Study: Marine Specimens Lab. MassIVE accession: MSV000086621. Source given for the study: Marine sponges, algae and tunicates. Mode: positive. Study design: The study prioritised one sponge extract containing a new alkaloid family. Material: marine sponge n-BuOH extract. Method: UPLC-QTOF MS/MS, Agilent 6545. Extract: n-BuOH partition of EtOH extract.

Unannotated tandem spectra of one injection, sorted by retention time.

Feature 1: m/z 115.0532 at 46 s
[51.0113,27]
[58.0532,14]
[62.0021,13]
[63.0107,83]
[64.0181,21]
[65.0260,75]
[75.0093,8]
[77.0243,9]
[78.0307,5]
[87.0101,5]
[89.0248,100]
[90.0309,10]
[91.0407,50]
[102.0327,6]

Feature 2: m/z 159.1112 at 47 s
[58.0532,31]
[68.0369,35]
[77.0245,82]
[78.0357,28]
[89.0255,60]
[91.0400,97]
[115.0400,100]
[116.0469,80]
[117.0440,33]
[127.0408,24]
[130.0503,32]
[140.0348,23]
[143.0603,24]
[145.0586,22]

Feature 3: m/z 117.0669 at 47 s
[51.0127,20]
[58.0534,20]
[62.0035,9]
[63.0104,58]
[64.0184,16]
[65.0270,100]
[77.0264,12]
[78.0323,5]
[89.0256,77]
[90.0315,28]
[91.0417,75]
[92.0271,8]
[92.0440,6]
[115.0397,43]

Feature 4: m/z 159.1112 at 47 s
[55.0401,14]
[77.0266,53]
[89.0232,20]
[90.0328,44]
[91.0421,52]
[104.0354,12]
[105.0566,36]
[115.0443,100]
[116.0448,18]
[117.0428,17]
[118.0270,21]
[127.0420,27]
[128.0423,24]
[143.0603,35]

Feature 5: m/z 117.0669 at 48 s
[50.0051,9]
[51.0111,12]
[58.0534,33]
[62.0024,4]
[63.0107,48]
[64.0177,24]
[65.0269,77]
[66.0314,12]
[75.0143,4]
[77.0245,6]
[89.0256,100]
[90.0319,24]
[91.0424,54]
[115.0408,24]

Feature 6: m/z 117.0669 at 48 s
[51.0123,31]
[52.0200,13]
[58.0534,53]
[62.0037,10]
[63.0112,54]
[64.0189,15]
[65.0267,100]
[74.0007,6]
[75.0093,12]
[77.0266,17]
[89.0258,74]
[90.0304,14]
[91.0408,68]
[115.0411,18]

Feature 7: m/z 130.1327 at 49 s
[51.0129,80]
[58.0529,50]
[63.0111,5]
[66.0357,10]
[67.0312,14]
[74.0014,5]
[75.0107,28]
[77.0275,100]
[78.0289,13]
[79.0423,9]
[89.0237,10]
[90.0345,16]
[102.0296,8]
[117.0426,5]

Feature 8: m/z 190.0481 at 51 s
[54.0221,4]
[77.0263,7]
[80.0370,6]
[81.0434,4]
[89.0251,100]
[90.0287,7]
[101.0203,6]
[103.0424,5]
[107.0323,4]
[116.0367,80]
[117.0375,11]
[126.0187,9]
[144.0285,21]
[145.0322,4]

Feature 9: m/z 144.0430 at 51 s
[51.0123,17]
[52.0148,6]
[62.0032,6]
[63.0124,42]
[64.0121,6]
[75.0106,4]
[77.0261,8]
[78.0280,4]
[89.0249,100]
[90.0288,13]
[91.0406,9]
[100.0041,6]
[115.0395,7]
[116.0492,4]

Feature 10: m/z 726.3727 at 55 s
[184.0705,8]
[201.0982,29]
[202.0967,3]
[213.0973,11]
[225.0999,13]
[226.1001,4]
[342.1592,15]
[343.1584,3]
[384.1801,100]
[385.1829,32]
[386.1838,7]
[401.2067,50]
[402.2075,9]
[403.2082,3]

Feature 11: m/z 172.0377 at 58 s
[51.0102,5]
[55.0035,3]
[63.0114,10]
[67.9986,3]
[77.0242,11]
[89.0242,100]
[90.0285,12]
[92.0346,3]
[103.0375,3]
[104.0345,6]
[116.0344,41]
[117.0380,7]
[126.0306,4]
[130.0490,5]

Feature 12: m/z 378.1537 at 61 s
[91.0407,15]
[130.0533,26]
[136.0594,19]
[155.0434,30]
[156.0295,48]
[156.0533,100]
[157.0368,23]
[157.0564,18]
[161.0558,18]
[205.0709,18]
[226.0678,71]
[227.0764,16]
[233.0670,17]
[248.0882,22]

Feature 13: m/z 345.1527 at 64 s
[56.0376,13]
[71.0480,54]
[72.0522,7]
[82.0498,4]
[100.0256,9]
[128.0186,15]
[130.0508,25]
[139.0569,6]
[142.0815,15]
[154.0827,20]
[170.0772,5]
[198.0714,100]
[199.0744,7]
[255.1092,6]

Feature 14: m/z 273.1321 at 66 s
[57.0336,100]
[59.0499,5]
[71.0470,9]
[77.0251,7]
[88.0740,13]
[103.0393,5]
[128.0314,7]
[129.0408,6]
[130.0511,81]
[131.0542,10]
[142.0451,11]
[144.0615,26]
[145.0661,6]
[158.0462,8]

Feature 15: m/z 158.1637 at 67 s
[51.0105,8]
[55.0402,6]
[57.0331,38]
[65.0247,6]
[70.0392,6]
[71.0494,24]
[77.0264,100]
[78.0257,8]
[89.0258,8]
[103.0394,15]
[104.0448,6]
[115.0427,9]
[117.0423,9]
[130.0527,15]

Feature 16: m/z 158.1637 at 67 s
[51.0110,7]
[57.0328,11]
[71.0508,4]
[77.0260,100]
[78.0202,4]
[78.0289,13]
[89.0254,8]
[90.0342,3]
[102.0311,4]
[103.0403,26]
[104.0358,5]
[117.0421,8]
[128.0348,6]
[130.0504,20]

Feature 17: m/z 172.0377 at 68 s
[51.0123,4]
[63.0117,15]
[65.0258,2]
[77.0270,3]
[89.0261,100]
[90.0292,7]
[91.0418,7]
[116.0347,35]
[117.0404,3]
[120.0286,4]
[130.0531,4]

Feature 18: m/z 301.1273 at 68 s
[71.0479,68]
[89.0253,9]
[103.0414,8]
[116.0354,98]
[117.0394,8]
[130.0511,38]
[144.0274,21]
[145.0625,7]
[158.0438,15]
[167.0455,11]
[172.0237,100]
[173.0279,8]
[185.0543,22]
[186.0577,16]

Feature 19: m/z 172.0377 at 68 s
[63.0104,15]
[65.0254,7]
[77.0243,2]
[89.0253,100]
[90.0270,16]
[91.0431,6]
[104.0320,2]
[116.0365,34]
[155.0557,2]

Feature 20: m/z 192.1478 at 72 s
[51.0115,10]
[55.0449,5]
[57.0332,10]
[71.0276,10]
[71.0472,29]
[77.0260,59]
[79.0412,100]
[80.0421,8]
[81.0164,5]
[103.0399,34]
[105.0556,89]
[106.0593,15]
[128.0387,5]
[140.0352,6]

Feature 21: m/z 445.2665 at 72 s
[95.0391,17]
[95.0729,17]
[121.0505,21]
[135.0905,37]
[258.1563,23]
[285.1415,32]
[325.2143,17]
[327.1885,100]
[328.1940,36]
[353.2028,19]
[383.2511,22]
[384.2549,19]
[427.2411,53]
[428.2443,21]

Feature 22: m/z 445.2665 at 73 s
[135.0889,19]
[154.0809,22]
[194.1135,16]
[199.1135,18]
[299.1964,15]
[325.2157,27]
[327.1902,100]
[328.1909,24]
[355.2205,23]
[365.2443,30]
[381.2362,16]
[383.2539,28]
[409.2318,19]
[427.2469,26]

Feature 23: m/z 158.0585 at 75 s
[51.0112,13]
[77.0263,100]
[78.0317,6]
[89.0258,4]
[91.0412,3]
[102.0311,6]
[103.0399,34]
[104.0408,5]
[115.0374,3]
[116.0344,4]
[117.0437,5]
[128.0344,5]
[129.0418,3]
[130.0487,17]

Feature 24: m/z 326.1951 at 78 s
[55.0172,17]
[72.0681,93]
[97.0624,52]
[130.0514,19]
[144.0667,16]
[154.0497,13]
[169.0588,20]
[171.0762,79]
[172.0790,20]
[252.0972,13]
[255.1114,13]
[280.1172,100]
[281.1196,28]
[295.1370,20]

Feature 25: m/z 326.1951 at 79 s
[70.0513,13]
[72.0694,29]
[97.0615,18]
[105.0551,10]
[130.0499,30]
[144.0636,8]
[154.0509,11]
[167.0418,8]
[171.0779,43]
[172.0868,7]
[252.1073,7]
[280.1160,100]
[281.1219,13]
[295.1367,20]

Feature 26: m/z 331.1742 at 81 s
[71.0489,31]
[102.0909,9]
[118.0514,10]
[121.0474,6]
[128.0373,5]
[130.0514,21]
[146.0426,6]
[157.0612,9]
[158.0440,5]
[159.0781,100]
[160.0810,14]
[174.0396,5]
[241.1266,6]
[257.1247,9]

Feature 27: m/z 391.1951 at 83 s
[71.0485,7]
[80.0244,3]
[141.0742,9]
[142.0841,46]
[155.0529,4]
[159.0749,3]
[170.0778,85]
[170.1156,51]
[171.0794,10]
[171.1174,8]
[184.0909,3]
[198.1094,100]
[199.1125,11]
[311.1051,3]

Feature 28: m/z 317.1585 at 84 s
[57.0341,34]
[59.0506,3]
[66.0075,3]
[85.0292,4]
[105.0557,3]
[114.0147,3]
[117.0418,3]
[118.0509,46]
[129.0382,12]
[130.0537,3]
[144.0632,100]
[145.0671,9]
[146.0453,8]
[147.0464,4]

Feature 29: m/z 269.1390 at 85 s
[71.0478,100]
[105.0566,11]
[121.0497,9]
[128.0349,6]
[130.0513,12]
[155.0457,16]
[156.0508,15]
[169.0405,5]
[169.0593,5]
[171.0759,8]
[183.0396,5]
[226.0791,5]
[253.0895,7]
[254.0993,17]

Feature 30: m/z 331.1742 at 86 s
[71.0497,50]
[102.0900,12]
[118.0513,24]
[128.0352,8]
[129.0417,5]
[130.0518,51]
[132.0305,9]
[146.0454,6]
[157.0594,24]
[159.0777,100]
[160.0786,14]
[174.0381,14]
[187.0768,5]
[257.1206,8]

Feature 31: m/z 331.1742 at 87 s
[56.0397,8]
[69.0574,8]
[71.0475,53]
[99.0427,10]
[105.0594,15]
[118.0502,27]
[130.0532,10]
[131.0540,8]
[143.0544,77]
[146.0477,16]
[158.0778,100]
[159.0758,58]
[173.0909,7]
[187.0675,7]

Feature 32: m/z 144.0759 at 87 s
[56.0247,9]
[57.0334,100]
[58.0176,39]
[58.0357,5]
[59.0251,24]
[63.0107,3]
[65.0254,5]
[67.0178,4]
[68.9950,4]
[83.0353,3]
[89.0253,6]
[90.0325,6]
[91.0411,13]
[114.0174,4]

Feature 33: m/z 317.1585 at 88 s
[57.0331,47]
[58.0167,6]
[85.0264,7]
[91.0396,4]
[111.0648,4]
[118.0508,48]
[126.0503,3]
[126.0879,4]
[129.0393,18]
[144.0623,100]
[145.0625,8]
[146.0434,15]
[156.0274,5]
[174.0759,2]

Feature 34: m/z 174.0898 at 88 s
[51.0140,5]
[57.9216,3]
[65.0301,18]
[66.0291,2]
[77.0231,3]
[90.0328,7]
[91.0413,100]
[92.0449,8]
[103.0407,6]
[104.0351,5]
[117.0436,24]
[118.0498,34]
[119.0559,2]
[130.0529,2]

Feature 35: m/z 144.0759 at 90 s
[56.0262,26]
[57.0336,94]
[58.0172,74]
[59.0247,100]
[63.0110,84]
[65.0251,70]
[77.0288,74]
[86.0819,29]
[89.0246,47]
[91.0411,85]
[101.0238,26]
[115.0419,38]
[116.0391,27]
[117.0420,38]

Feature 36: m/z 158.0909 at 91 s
[51.0149,5]
[56.0373,15]
[57.0333,100]
[58.0168,67]
[59.0256,20]
[71.0482,24]
[77.0265,21]
[90.0313,19]
[103.0136,7]
[103.0457,7]
[115.0394,10]
[117.0418,7]
[130.0466,6]
[143.0602,14]

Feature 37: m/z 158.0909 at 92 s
[56.0380,12]
[57.0336,100]
[58.0169,61]
[60.0266,8]
[71.0497,11]
[77.0251,10]
[78.0316,7]
[90.0252,5]
[91.0415,6]
[104.0351,4]
[106.0510,5]
[117.0411,6]
[128.0347,5]
[130.0513,4]

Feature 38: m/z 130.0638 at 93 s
[51.0120,54]
[53.0095,2]
[58.0541,16]
[75.0109,5]
[77.0259,100]
[78.0310,3]
[102.0333,6]
[103.0408,4]

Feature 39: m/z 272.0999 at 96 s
[91.0410,8]
[117.0434,30]
[118.0502,22]
[128.0341,12]
[129.0415,14]
[130.0514,100]
[132.0284,7]
[144.0299,10]
[144.0648,20]
[145.0723,9]
[155.0473,27]
[156.0482,11]
[157.0397,8]
[158.0441,19]

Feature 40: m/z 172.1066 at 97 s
[55.0420,5]
[57.0336,68]
[58.0175,62]
[60.0309,5]
[65.0272,6]
[71.0484,11]
[83.0119,8]
[89.0258,11]
[91.0397,25]
[128.0312,100]
[130.0490,6]
[133.0397,5]
[151.0263,13]
[157.0712,5]

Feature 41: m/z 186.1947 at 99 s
[55.0410,5]
[57.0338,100]
[57.0593,13]
[58.0176,25]
[58.0529,8]
[58.0615,5]
[60.0461,7]
[71.0711,17]
[77.0276,5]
[81.0325,7]
[83.0106,7]
[107.0364,5]
[130.1184,7]
[142.0463,7]

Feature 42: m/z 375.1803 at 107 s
[57.0335,4]
[58.0534,7]
[77.0250,12]
[91.0404,13]
[93.0568,25]
[103.0418,11]
[121.0517,100]
[122.0566,8]
[156.0573,4]
[198.0870,4]
[240.0860,12]
[241.0967,5]
[253.0983,5]
[255.1069,14]

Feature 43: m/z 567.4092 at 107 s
[93.0594,14]
[95.0722,14]
[96.0287,13]
[121.0868,18]
[150.0773,18]
[192.0981,21]
[217.1498,13]
[220.1556,12]
[326.2107,15]
[472.3326,13]
[496.3353,12]
[505.4049,13]
[549.3821,15]
[567.4032,100]

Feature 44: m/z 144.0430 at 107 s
[51.0097,12]
[63.0119,73]
[64.0053,17]
[65.0252,8]
[66.0187,8]
[76.0054,9]
[77.0256,15]
[88.0060,13]
[89.0254,100]
[90.0289,13]
[91.0414,24]
[100.0042,7]
[102.0269,7]
[117.0415,12]

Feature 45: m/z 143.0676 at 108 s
[50.0018,8]
[51.0108,7]
[57.0340,51]
[58.0175,100]
[60.0349,5]
[63.0114,12]
[68.9973,5]
[89.0251,21]
[90.0202,3]
[91.0402,17]
[92.0425,3]
[100.0007,4]
[117.0427,8]
[128.0347,6]

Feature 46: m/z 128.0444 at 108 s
[50.0043,10]
[51.0120,23]
[57.0326,39]
[58.0177,100]
[58.0531,10]
[63.0103,9]
[68.9952,20]
[75.0105,22]
[76.0064,3]
[77.0249,46]
[78.0266,16]
[91.0368,9]
[98.0040,11]
[102.0282,5]

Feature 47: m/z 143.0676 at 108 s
[56.0252,4]
[57.0338,40]
[58.0177,100]
[65.0250,4]
[68.9971,7]
[69.0300,5]
[77.0269,8]
[89.0265,12]
[90.0294,6]
[91.0409,24]
[115.0248,2]
[115.0439,2]
[117.0413,3]
[118.0489,2]

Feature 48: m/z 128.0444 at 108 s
[51.0129,57]
[57.0344,19]
[58.0169,100]
[58.0537,11]
[63.0081,3]
[77.0258,71]
[78.0301,6]
[116.0441,7]

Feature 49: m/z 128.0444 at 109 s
[51.0135,46]
[57.0343,31]
[58.0169,100]
[59.0195,9]
[69.0011,11]
[76.0055,13]
[77.0273,64]
[78.0313,14]
[91.0438,5]
[103.0403,10]

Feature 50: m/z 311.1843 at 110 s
[57.0338,74]
[57.0588,12]
[130.0517,35]
[155.0464,26]
[156.0525,75]
[157.0605,18]
[169.0606,21]
[171.0754,36]
[239.0856,13]
[240.0871,100]
[241.0889,38]
[253.0941,31]
[254.0994,17]
[255.1094,17]

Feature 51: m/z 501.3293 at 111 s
[135.0895,15]
[162.1135,24]
[174.1112,19]
[342.2084,15]
[355.2596,16]
[381.2859,16]
[383.2539,78]
[384.2581,27]
[409.2704,15]
[439.3181,31]
[447.2807,19]
[483.3093,100]
[484.3144,42]
[485.3238,16]

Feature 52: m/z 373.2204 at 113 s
[57.0313,25]
[57.0573,14]
[71.0460,13]
[77.0265,9]
[113.0927,18]
[120.0307,8]
[130.0494,16]
[144.1341,13]
[159.0774,100]
[160.0786,7]
[201.1247,13]
[243.1088,14]
[299.1701,27]
[300.1717,8]

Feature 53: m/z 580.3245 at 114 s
[56.0375,5]
[237.0894,6]
[261.1627,7]
[323.1659,21]
[334.1151,6]
[442.2753,7]
[454.3151,44]
[455.3155,30]
[498.3047,6]
[516.3186,100]
[517.3251,53]
[518.3218,17]
[519.3217,6]
[580.3211,12]

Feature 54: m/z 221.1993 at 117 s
[56.0389,19]
[57.0592,32]
[68.0384,19]
[79.0284,86]
[80.0385,17]
[82.0535,56]
[83.0493,17]
[94.0383,26]
[95.0476,100]
[97.0636,34]
[107.0477,28]
[108.0547,34]
[109.0611,24]
[151.1079,34]

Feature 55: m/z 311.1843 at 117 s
[57.0334,37]
[105.0560,33]
[130.0508,29]
[144.0639,18]
[156.0525,40]
[169.0624,22]
[170.0662,22]
[171.0752,55]
[183.0399,23]
[215.1008,19]
[240.0876,100]
[241.0882,35]
[253.0903,49]
[254.0975,39]

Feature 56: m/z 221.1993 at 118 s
[56.0382,21]
[57.0585,29]
[68.0378,29]
[79.0310,24]
[81.0434,27]
[82.0525,21]
[83.0478,100]
[94.0400,20]
[95.0486,76]
[96.0477,18]
[97.0619,42]
[107.0484,43]
[108.0517,16]
[165.1254,54]

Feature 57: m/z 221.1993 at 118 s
[57.0590,8]
[78.0225,15]
[79.0269,15]
[79.0403,7]
[80.0361,12]
[81.0469,8]
[82.0532,17]
[83.0474,100]
[94.0392,16]
[95.0470,50]
[97.0623,22]
[107.0458,13]
[108.0546,8]
[165.1237,18]

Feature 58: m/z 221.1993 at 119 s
[55.0437,12]
[56.0385,10]
[57.0601,16]
[68.0387,16]
[79.0310,17]
[80.0396,21]
[82.0524,11]
[83.0494,100]
[84.0545,6]
[95.0470,20]
[97.0637,17]
[107.0512,12]
[108.0557,13]
[165.1277,9]

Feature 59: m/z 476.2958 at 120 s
[57.0235,49]
[72.0695,59]
[85.0553,18]
[121.0874,25]
[136.0618,19]
[150.0737,20]
[164.0920,29]
[165.0968,23]
[402.2354,30]
[402.2546,17]
[403.2552,19]
[414.2842,100]
[415.2913,24]
[442.3225,21]

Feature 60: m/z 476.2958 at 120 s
[57.0215,59]
[71.0563,28]
[72.0680,22]
[81.0558,30]
[107.0756,20]
[134.0862,22]
[191.1063,28]
[206.1366,51]
[272.1244,24]
[402.2453,31]
[403.2459,27]
[414.2818,100]
[442.3163,35]
[476.2888,39]
